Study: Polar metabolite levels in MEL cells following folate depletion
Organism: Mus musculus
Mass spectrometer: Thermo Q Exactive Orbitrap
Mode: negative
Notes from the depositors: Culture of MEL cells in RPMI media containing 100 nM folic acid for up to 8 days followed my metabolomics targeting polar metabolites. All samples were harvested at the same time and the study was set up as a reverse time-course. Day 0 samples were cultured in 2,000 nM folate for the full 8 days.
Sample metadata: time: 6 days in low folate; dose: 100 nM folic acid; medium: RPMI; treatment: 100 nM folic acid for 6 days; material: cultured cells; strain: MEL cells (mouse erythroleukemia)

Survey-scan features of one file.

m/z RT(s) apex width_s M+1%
175.000 597 2.6e5 9 -
130.015 597 2.1e5 23 -
443.105 599 2.4e5 9 -
265.021 599 2.0e5 23 -
510.159 600 3.6e4 11 19
491.130 601 4.1e5 11 -
315.097 601 3.8e5 16 -
334.127 601 3.0e5 14 -
278.003 601 2.9e5 27 -
121.041 601 2.1e5 132 -
392.053 604 4.1e5 32 -
349.043 604 3.1e5 23 -
290.035 604 2.3e5 11 -
405.046 604 1.8e5 11 -
171.007 606 3.3e5 14 -
133.028 606 3.0e5 11 -
365.038 606 2.0e5 27 -
219.176 606 2.0e5 491 -
205.961 606 1.8e5 9 -
169.987 606 1.6e5 9 -
624.040 606 1.6e5 9 -
142.051 606 1.5e5 21 -
129.056 606 1.2e5 27 -
501.218 606 7.4e4 11 -
80.975 608 4.2e5 11 -
257.007 608 3.0e5 11 -
175.040 608 3.0e5 9 -
300.050 608 2.8e5 21 -
71.014 608 2.7e5 14 -
328.060 608 2.6e5 21 -
115.040 608 1.2e5 90 -
409.009 608 1.1e5 18 -
175.103 611 4.7e5 11 -
211.002 611 2.8e5 21 -
125.047 611 2.6e5 11 -
125.900 611 2.1e5 23 -
130.051 611 1.7e5 71 -
103.999 611 1.5e5 37 -
118.051 611 6.8e4 18 -
91.022 611 6.8e4 11 -
127.999 613 2.9e5 39 -
116.983 613 1.9e5 50 -
164.057 613 1.9e5 25 -
228.997 613 1.6e5 25 -
175.041 613 1.3e5 9 -
394.064 613 1.1e5 11 -
122.025 613 9.2e4 51 -
368.031 613 6.2e4 9 -
174.949 615 2.7e5 14 -
247.049 615 1.2e5 16 -
265.148 615 1.1e5 11 -
429.060 615 9.4e4 9 -
489.078 615 9.0e4 9 -
298.071 615 8.9e4 9 -
127.898 615 8.4e4 9 -
154.063 615 7.7e4 11 -
710.053 615 6.1e4 11 -
611.150 615 4.2e4 9 -
323.030 617 3.2e5 14 -
234.026 617 1.7e5 14 -
162.041 617 1.5e5 11 -
804.095 617 1.4e5 14 -
143.108 617 1.2e5 528 -
201.017 617 9.4e4 11 -
159.067 617 8.2e4 14 -
174.999 617 6.1e4 11 -
243.099 620 2.2e5 16 -
246.968 620 1.8e5 11 -
120.030 620 1.8e5 11 -
73.030 620 1.5e5 18 -
289.021 620 1.4e5 21 -
203.068 620 1.3e5 25 -
322.046 620 1.2e5 16 -
423.002 620 1.2e5 9 -
453.017 620 1.1e5 23 -
290.089 620 8.2e4 11 -
280.104 620 7.5e4 11 -
476.077 620 7.1e4 11 -
177.041 620 7.0e4 9 -
137.025 620 6.8e4 18 -
379.030 622 3.8e5 11 16
338.990 622 3.0e5 9 -
377.014 622 1.5e5 11 -
227.202 622 1.3e5 219 -
145.051 622 1.0e5 35 -
175.010 622 8.1e4 9 -
202.073 622 6.3e4 11 -
74.994 622 4.1e4 23 -
218.031 624 4.4e5 57 12
382.552 624 1.7e5 14 -
432.560 624 1.4e5 11 -
323.063 624 1.2e5 73 -
102.020 624 1.0e5 18 -
280.021 624 1.0e5 11 -
242.079 624 9.2e4 14 -
115.077 624 8.2e4 125 -
101.061 624 8.0e4 209 -
226.997 624 6.8e4 27 -
866.131 624 6.5e4 11 -
411.049 624 5.0e4 11 -
